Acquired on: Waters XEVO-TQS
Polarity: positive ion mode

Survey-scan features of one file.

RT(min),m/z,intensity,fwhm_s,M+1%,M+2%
0.58,685.155,1.0e8,5,-,-
0.58,609.561,1.0e8,5,-,-
0.58,684.899,1.0e8,5,-,-
0.58,685.219,1.0e8,5,-,-
0.58,684.771,9.9e7,5,-,-
0.58,685.411,9.6e7,5,-,-
0.58,684.835,9.6e7,5,-,-
0.58,685.347,9.4e7,5,-,-
0.58,684.706,9.2e7,5,-,-
0.58,610.329,9.2e7,5,-,-
0.58,685.283,9.0e7,5,-,-
0.58,685.475,9.0e7,5,-,-
0.58,685.539,8.7e7,5,-,-
0.58,610.393,8.4e7,5,-,-
0.58,610.457,8.4e7,5,-,-
0.58,609.497,8.3e7,5,-,-
0.58,685.603,8.1e7,5,-,-
0.58,686.051,8.0e7,5,-,-
0.58,610.649,8.0e7,5,-,-
0.58,610.841,7.8e7,5,-,-
0.58,685.987,7.7e7,5,-,-
0.58,685.795,7.4e7,5,-,-
0.58,686.115,7.4e7,5,-,-
0.58,610.777,7.3e7,5,-,-
0.58,610.521,7.3e7,5,-,-
0.58,685.667,7.2e7,5,-,-
0.58,610.713,7.2e7,5,-,-
0.58,611.033,7.2e7,5,-,-
0.58,611.097,7.2e7,5,-,-
0.58,610.585,7.1e7,5,-,-
0.58,686.179,7.1e7,6,-,-
0.58,685.731,7.1e7,5,-,-
0.58,610.969,7.0e7,5,-,-
0.58,611.161,6.9e7,6,-,-
0.58,610.905,6.8e7,5,-,-
0.58,686.243,6.7e7,5,-,-
0.58,609.433,6.6e7,6,-,-
0.58,686.307,6.2e7,6,-,-
0.58,611.225,6.2e7,6,-,-
0.58,686.371,6.0e7,7,-,-
0.58,611.289,6.0e7,7,-,-
0.64,415.158,8.1e7,3,-,-
0.64,415.094,7.8e7,3,-,-
0.64,415.222,7.3e7,3,-,-
0.64,415.030,7.3e7,3,-,-
0.64,415.286,7.2e7,3,-,-
0.64,611.353,2.1e7,124,-,-
0.64,542.414,1.8e7,200,-,-
0.65,460.159,1.9e7,201,-,-
0.67,612.185,1.8e7,108,-,-
0.69,326.113,1.6e7,129,-,-
0.69,402.483,1.5e7,43,-,-
0.72,460.223,2.0e7,198,-,-
0.78,542.606,1.5e7,35,-,-
0.79,268.434,1.7e7,349,-,-
0.79,542.542,1.7e7,164,-,-
0.79,460.608,1.6e7,54,-,-
0.79,541.966,1.6e7,135,-,-
0.79,139.753,1.6e7,35,-,-
0.83,535.821,1.8e7,115,-,-
0.83,140.137,1.6e7,47,-,-
0.92,139.817,1.7e7,56,-,-
0.92,612.249,1.6e7,87,-,-
0.93,485.700,1.7e7,32,-,-
0.93,402.419,1.7e7,184,-,-
0.95,611.481,1.9e7,113,-,-
0.95,535.757,1.8e7,108,-,-
0.95,139.945,1.7e7,70,-,-
0.95,760.427,1.6e7,169,-,-
0.97,535.565,1.6e7,109,-,-
0.99,349.159,1.8e7,178,-,-
0.99,348.967,1.8e7,177,-,-
0.99,348.903,1.7e7,219,-,-
0.99,349.031,1.7e7,152,-,-
0.99,349.223,1.6e7,149,-,-
1.02,760.491,1.8e7,186,-,-
1.02,402.099,1.7e7,145,-,-
1.02,686.499,1.7e7,117,-,-
1.11,833.650,2.0e7,187,-,-
1.13,535.629,1.6e7,97,-,-
1.15,757.355,1.6e7,158,-,-
1.20,140.009,1.6e7,89,-,-
1.23,536.141,1.8e7,110,-,-
1.27,535.693,1.7e7,98,-,-
1.38,402.227,1.8e7,198,-,-
1.38,402.355,1.6e7,173,-,-
1.39,402.291,1.9e7,159,-,-
1.39,402.163,1.8e7,202,-,-
1.39,402.035,1.6e7,127,-,-
1.41,349.095,1.8e7,242,-,-
1.45,485.700,1.7e7,5,-,-
1.53,535.885,1.9e7,117,-,-
1.53,834.290,1.6e7,127,-,-
1.53,331.555,1.6e7,13,-,-
1.57,536.205,1.6e7,110,-,-
1.64,239.754,1.6e7,122,-,-
1.66,387.760,1.7e7,126,-,-
1.94,268.498,1.6e7,282,-,-
3.35,145.067,1.6e7,210,-,-
3.51,144.811,1.5e7,192,-,-
